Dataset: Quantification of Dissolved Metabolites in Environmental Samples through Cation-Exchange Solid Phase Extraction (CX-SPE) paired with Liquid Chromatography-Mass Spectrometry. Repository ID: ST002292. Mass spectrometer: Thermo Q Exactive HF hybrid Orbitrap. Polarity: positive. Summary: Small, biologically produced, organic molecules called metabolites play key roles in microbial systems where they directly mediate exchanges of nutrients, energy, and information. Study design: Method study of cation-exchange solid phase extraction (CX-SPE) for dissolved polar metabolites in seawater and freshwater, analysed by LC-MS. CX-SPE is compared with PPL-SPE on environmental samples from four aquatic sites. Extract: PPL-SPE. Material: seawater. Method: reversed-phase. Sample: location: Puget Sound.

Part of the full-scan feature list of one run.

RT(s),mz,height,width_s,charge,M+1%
662,467.223,2.0e5,3,1,29
662,230.618,1.2e5,3,-,-
662,210.104,7.7e4,4,-,-
662,421.217,6.1e4,3,-,-
663,255.211,2.0e5,3,1,20
663,393.305,1.3e5,3,-,-
663,462.243,1.2e5,3,1,36
663,208.623,1.6e5,3,2,39
663,330.337,1.6e5,3,1,20
663,301.217,6.8e4,4,-,-
663,188.564,3.1e5,2,-,-
663,124.041,9.6e4,5,-,-
664,325.238,7.4e4,5,-,-
664,271.206,7.3e4,6,-,-
665,188.564,3.1e5,3,-,-
665,496.307,7.6e4,6,-,-
666,414.304,9.2e4,9,-,-
667,94.546,1.3e5,16,-,-
668,124.041,9.3e4,5,-,-
669,296.971,2.6e5,437,-,-
670,408.254,3.2e5,7,1,33
670,452.280,1.6e5,7,1,31
670,188.564,3.4e5,4,-,-
670,111.021,3.6e5,4,-,-
671,115.016,1.7e5,341,-,-
672,124.042,9.9e4,8,-,-
674,364.228,2.2e5,3,1,29
674,414.304,8.8e4,4,1,33
675,299.258,3.1e5,6,-,-
675,540.448,7.0e4,3,-,-
675,300.262,6.4e4,6,-,-
676,301.217,1.8e5,3,1,21
676,496.422,1.3e5,3,1,23
677,452.395,2.6e5,4,-,-
678,95.050,2.1e5,14,-,-
678,102.092,1.6e5,16,-,-
679,278.911,1.0e5,395,-,-
679,453.399,6.8e4,3,-,-
679,111.021,3.6e5,11,-,-
679,212.033,7.8e4,258,-,-
680,94.546,1.3e5,2,-,-
680,408.369,3.0e5,4,1,25
680,247.133,1.1e5,6,-,-
680,209.077,1.0e5,2,-,-
680,391.342,6.6e4,4,-,-
680,395.241,1.5e5,5,1,27
680,418.317,6.5e4,3,-,-
681,364.343,1.9e5,3,1,25
682,369.298,6.4e4,3,-,-
682,305.248,8.2e4,4,-,-
682,303.232,4.0e5,3,1,19
682,188.564,3.2e5,6,-,-
682,348.290,1.7e5,2,1,23
682,320.259,1.1e5,3,-,-
683,286.942,2.2e5,441,-,-
683,94.546,1.0e5,5,-,-
683,327.253,3.2e5,6,1,20
683,209.077,1.2e5,11,-,-
683,140.015,8.7e4,235,-,-
684,403.233,2.0e5,3,1,25
684,448.291,8.5e4,2,-,-
684,425.215,8.6e4,3,-,-
685,340.264,1.9e5,3,1,27
685,124.042,9.2e4,1,-,-
685,181.015,6.6e4,8,-,-
686,114.018,2.7e5,357,-,-
686,209.988,9.7e4,458,-,-
686,124.041,9.3e4,17,-,-
687,102.092,1.7e5,7,-,-
688,188.564,3.6e5,12,-,-
688,253.146,7.2e4,3,-,-
688,216.096,1.2e5,53,-,-
688,257.227,1.1e5,3,1,19
688,102.041,6.9e4,5,-,-
689,281.248,6.3e4,18,-,-
690,246.659,3.0e5,3,2,25
690,226.146,2.3e5,3,2,24
690,331.285,8.2e4,3,-,-
690,415.237,7.4e4,3,-,-
690,95.050,2.0e5,3,-,-
693,280.264,7.3e4,4,-,-
693,94.547,7.4e4,8,-,-
695,209.077,1.2e5,25,-,-
695,386.125,6.3e4,3,-,-
695,124.041,9.4e4,9,-,-
696,256.264,3.4e5,3,1,18
696,102.092,1.6e5,4,-,-
697,111.021,3.5e5,16,-,-
697,285.222,2.9e5,7,1,23
697,188.564,2.8e5,1,-,-
697,336.326,8.7e4,3,1,24
698,94.546,1.2e5,4,-,-
700,95.050,1.8e5,9,-,-
700,102.092,1.6e5,3,-,-
701,111.021,3.7e5,8,-,-
702,270.279,4.2e5,3,1,16
702,256.264,3.0e5,4,-,-
702,188.564,2.8e5,2,-,-
702,288.939,7.8e4,250,-,-
703,282.279,7.2e4,3,-,-
703,95.050,1.9e5,3,-,-
703,116.015,1.2e5,201,-,-
704,305.248,1.4e5,4,1,26
704,476.280,9.7e4,6,-,-
705,188.564,3.0e5,3,-,-
705,102.092,1.7e5,12,-,-
707,95.050,1.8e5,3,-,-
707,480.158,3.4e5,3,1,27
707,463.131,3.0e5,3,1,33
707,297.083,9.5e4,2,-,-
707,371.102,8.8e4,2,-,-
707,485.113,1.5e5,3,1,25
707,445.121,1.1e5,3,1,35
707,508.189,1.0e5,2,1,30
707,223.064,1.0e5,3,-,-
708,102.027,7.8e4,3,-,-
709,283.264,4.2e5,4,1,21
709,420.290,1.0e5,4,1,32
710,265.253,9.0e4,4,-,-
711,95.050,1.9e5,20,-,-
711,181.014,6.1e4,3,-,-
713,171.138,2.9e5,3,1,12
713,403.306,2.1e5,3,1,24
713,448.364,2.1e5,3,1,27
714,94.546,1.1e5,15,-,-
715,124.043,7.1e4,2,-,-
715,181.015,6.5e4,3,-,-
715,102.041,7.1e4,2,-,-
716,282.280,3.2e5,4,1,17
717,188.564,2.9e5,4,-,-
717,102.092,1.6e5,3,-,-
717,270.280,1.2e5,4,1,25
717,124.041,9.8e4,3,-,-
718,352.322,1.7e5,4,1,22
718,109.042,7.5e4,3,-,-
718,91.030,1.4e5,142,-,-
719,326.306,8.7e4,4,-,-
719,102.092,1.5e5,3,-,-
720,377.248,1.4e5,3,1,25
721,353.121,8.8e4,2,-,-
721,151.035,4.1e5,178,-,-
722,102.092,1.6e5,5,-,-
722,423.244,7.8e4,3,1,40
723,307.911,8.3e4,169,-,-
723,181.015,7.0e4,3,-,-
723,124.041,9.1e4,2,-,-
724,406.217,4.8e5,6,1,30
724,451.275,1.6e5,5,1,43
724,181.015,6.7e4,2,-,-
726,124.041,8.4e4,12,-,-
726,240.162,3.2e5,3,2,25
726,356.316,1.1e5,3,1,25
726,310.311,9.0e4,12,1,25
726,443.269,9.0e4,3,1,29
727,260.675,3.8e5,3,2,28
727,359.316,1.8e5,3,1,18
727,367.246,6.6e4,3,-,-
727,111.021,3.9e5,25,-,-
727,479.097,1.3e5,10,1,39
728,106.029,9.4e4,21,-,-
729,102.041,6.8e4,4,-,-
729,181.015,6.2e4,4,-,-
730,102.092,1.6e5,4,-,-
731,95.050,1.9e5,42,-,-
731,209.077,1.3e5,24,-,-
731,308.295,1.1e5,8,-,-
732,354.337,1.2e5,4,1,24
732,167.549,1.1e5,33,-,-
732,123.545,1.4e5,250,-,-
732,124.043,9.3e4,2,-,-
732,274.090,6.7e4,4,-,-
734,505.390,7.5e4,2,2,46
734,216.097,1.2e5,129,-,-
734,520.313,6.2e4,6,-,-
734,380.295,6.1e4,2,-,-
735,213.983,1.4e5,498,-,-
735,384.326,9.6e4,3,1,29
735,102.092,2.0e5,4,-,-
735,263.612,8.4e4,3,-,-
735,271.275,3.7e5,3,1,18
735,423.244,1.0e5,3,1,43
735,181.015,6.8e4,4,-,-
735,505.322,6.0e4,3,-,-
736,427.369,1.6e5,3,1,23
736,428.199,7.4e4,3,1,45
736,481.416,6.1e4,2,-,-
737,479.096,2.2e5,5,1,39
737,94.546,1.1e5,17,-,-
737,188.564,3.2e5,4,-,-
737,102.092,1.7e5,1,-,-
738,102.041,7.0e4,3,-,-
740,225.030,2.1e5,446,-,-
742,111.021,4.1e5,6,-,-
742,125.046,6.0e4,12,-,-
742,310.311,4.0e5,4,1,26
742,102.092,1.6e5,6,-,-
742,91.030,1.3e5,3,-,-
742,288.039,6.5e4,186,-,-
742,211.985,6.5e4,265,-,-
743,209.077,9.7e4,2,-,-
744,188.564,2.9e5,19,-,-
744,181.015,8.0e4,2,-,-
745,123.046,3.2e5,354,-,-
745,124.041,8.6e4,11,-,-
746,102.092,1.4e5,4,-,-
747,91.030,1.2e5,5,-,-
747,140.015,8.9e4,119,-,-
748,111.021,4.3e5,8,-,-
748,181.015,7.0e4,8,-,-
749,130.522,7.3e4,57,-,-
749,326.840,6.9e4,278,-,-
749,102.028,7.2e4,4,-,-
750,110.522,3.4e5,551,-,-
750,94.546,1.2e5,9,-,-
750,462.343,9.8e4,3,1,25
750,334.311,7.6e4,6,-,-
751,102.092,1.7e5,5,-,-
752,554.177,3.9e5,3,1,37
752,181.048,1.6e5,308,-,-
752,371.102,1.2e5,3,-,-
752,236.172,6.7e4,4,-,-
753,102.092,1.7e5,2,-,-
753,91.030,1.3e5,6,-,-
753,124.041,8.9e4,8,-,-
754,111.021,4.3e5,4,-,-
755,552.448,6.4e4,3,-,-
755,226.180,2.0e5,4,1,17
755,431.385,1.7e5,3,1,24
755,405.280,1.3e5,3,1,24
755,408.309,7.0e4,3,-,-
756,209.154,8.4e4,3,-,-
757,384.327,4.0e5,4,1,33
757,298.311,1.3e5,5,1,19
758,94.546,1.3e5,7,-,-
758,188.564,2.5e5,5,-,-
758,508.422,1.2e5,3,-,-
759,181.015,6.8e4,2,-,-
759,111.021,4.1e5,4,-,-
759,91.030,1.4e5,8,-,-
759,476.323,6.1e4,3,-,-
760,193.974,7.2e4,249,-,-
760,324.326,7.0e4,4,-,-
760,102.092,1.6e5,8,-,-
761,123.551,1.1e5,140,-,-
761,283.264,6.7e4,8,-,-
762,395.277,3.3e5,3,1,23
762,181.015,8.0e4,3,-,-
762,390.322,7.2e4,3,-,-
762,196.017,3.7e5,395,-,-
763,181.015,7.2e4,2,-,-
763,244.191,3.3e5,3,1,18
763,464.395,2.3e5,3,1,30
763,209.154,1.2e5,3,-,-
763,198.185,8.0e4,4,-,-
763,250.178,6.3e4,5,-,-
763,226.180,2.8e5,4,1,16
763,431.385,1.9e5,3,1,28
763,384.348,1.2e5,3,1,33
763,326.379,1.0e5,10,-,-
763,408.309,9.2e4,3,1,29
763,173.133,6.5e4,3,-,-
764,102.092,1.7e5,11,-,-
764,111.021,4.4e5,13,-,-
765,410.364,9.6e4,3,-,-
766,167.549,9.6e4,54,-,-
766,181.015,8.2e4,2,-,-
766,124.041,8.2e4,13,-,-
768,420.369,2.1e5,3,1,30
768,534.437,6.9e4,3,1,38
768,91.030,1.4e5,8,-,-
768,188.564,2.5e5,6,-,-
769,324.327,7.4e4,5,-,-
771,124.041,7.7e4,13,-,-
771,95.050,1.4e5,10,-,-
771,181.015,7.3e4,3,-,-
772,490.411,1.2e5,3,1,34
772,378.222,1.1e5,4,1,30
772,386.342,3.0e5,5,1,31
772,188.564,2.6e5,3,-,-
772,326.378,1.7e5,4,1,25
773,104.532,7.2e4,28,-,-
774,200.008,2.8e5,463,-,-
774,188.564,2.5e5,7,-,-
774,181.014,6.7e4,2,-,-
775,109.023,2.6e5,508,-,-
775,371.316,9.3e4,3,-,-
775,416.338,9.8e4,4,1,25
776,421.293,2.1e5,4,1,23
776,209.077,1.1e5,21,-,-
777,446.385,1.4e5,3,1,29
777,181.015,7.6e4,3,-,-
778,104.037,6.0e4,271,-,-
780,181.015,7.8e4,3,-,-
780,94.547,7.2e4,7,-,-
780,124.042,6.6e4,4,-,-
782,181.015,9.2e4,6,-,-
783,111.021,4.8e5,11,-,-
783,510.280,2.9e5,4,-,-
783,511.283,1.6e5,2,-,-
783,555.338,1.2e5,3,1,41
783,527.307,8.1e4,3,1,38
784,222.552,7.0e4,3,-,-
784,465.269,6.4e4,4,-,-
785,209.043,2.4e5,419,-,-
785,192.062,1.4e5,505,-,-
785,360.324,1.1e5,3,1,34
785,224.012,9.9e4,231,-,-
785,242.199,7.2e4,3,-,-
785,453.292,6.4e4,3,-,-
785,321.316,4.1e5,3,1,23
785,143.061,2.7e5,167,-,-
785,463.321,1.2e5,3,1,32
785,237.661,1.0e5,3,-,-
785,111.541,2.8e5,8,-,-
785,422.295,2.0e5,4,1,32
785,383.400,1.8e5,3,1,24
785,91.030,1.4e5,16,-,-
785,303.305,7.8e4,2,-,-
785,124.041,7.6e4,11,-,-
785,282.279,6.3e4,8,-,-
786,188.564,2.3e5,3,-,-
786,413.267,1.7e5,3,1,23
786,436.343,1.4e5,3,1,26
786,114.559,1.0e5,62,-,-
786,199.054,7.6e4,21,-,-
786,130.534,2.0e5,155,-,-
786,95.050,1.5e5,7,-,-
787,392.238,2.3e5,3,1,35
788,181.015,9.7e4,2,-,-
788,188.564,2.4e5,2,-,-
788,628.196,3.2e5,3,1,47
788,91.030,1.4e5,6,-,-
790,199.014,6.2e4,283,-,-
790,95.050,1.2e5,4,-,-
790,181.015,8.1e4,3,-,-
791,102.092,1.6e5,20,-,-
792,102.042,6.4e4,5,-,-
793,423.309,1.8e5,3,1,20
793,352.358,9.2e4,4,-,-
793,124.042,7.1e4,2,-,-
793,109.522,1.1e5,170,-,-
793,181.015,8.9e4,5,-,-
793,492.427,7.8e4,3,-,-
795,94.546,1.1e5,15,-,-
795,124.041,7.0e4,6,-,-
796,102.042,6.9e4,3,-,-
796,188.564,2.3e5,14,-,-
798,138.996,1.3e5,304,-,-
798,102.092,1.6e5,11,-,-
798,448.400,6.9e4,3,-,-
800,91.030,1.3e5,3,-,-
804,91.030,1.3e5,8,-,-
805,188.564,1.9e5,3,-,-
805,181.015,8.8e4,9,-,-
805,124.041,7.2e4,6,-,-
809,181.015,9.2e4,3,-,-
810,205.017,1.5e5,199,-,-
810,181.014,9.8e4,2,-,-
810,102.092,1.7e5,11,-,-
811,419.316,6.6e4,9,-,-
811,188.564,2.1e5,7,-,-
812,91.030,1.6e5,4,-,-
812,95.050,1.3e5,7,-,-
812,181.015,9.8e4,3,-,-
813,91.030,1.4e5,2,-,-
815,91.030,1.3e5,1,-,-
816,181.014,9.2e4,3,-,-
818,94.546,9.0e4,10,-,-
818,463.426,6.2e4,3,-,-
819,91.030,1.4e5,2,-,-
820,702.214,2.5e5,3,1,54
820,188.564,2.3e5,22,-,-
820,181.015,1.1e5,4,-,-
821,91.030,1.2e5,2,-,-
823,94.546,9.6e4,32,-,-
824,91.030,1.4e5,7,-,-
824,368.154,1.1e5,3,1,25
825,95.050,9.7e4,1,-,-
829,95.050,1.1e5,23,-,-
833,553.391,1.0e5,3,1,36
833,576.467,7.0e4,3,-,-
833,91.030,1.4e5,11,-,-
834,209.077,8.5e4,28,-,-
835,156.991,1.3e5,129,-,-
836,216.095,1.0e5,43,-,-
837,112.018,2.2e5,217,-,-
838,102.092,1.6e5,27,-,-
838,368.389,1.3e5,3,1,34
841,91.030,1.5e5,4,-,-
842,670.469,7.7e4,3,1,37
842,509.505,6.7e4,3,-,-
843,188.564,1.8e5,14,-,-
848,776.233,1.6e5,3,1,73
848,484.473,1.3e5,6,1,34
849,91.030,1.4e5,10,-,-
849,105.045,1.0e5,295,-,-
849,564.430,9.1e4,3,1,41
856,519.140,6.2e4,3,1,54
859,91.030,1.3e5,2,-,-
859,411.363,6.6e4,4,-,-
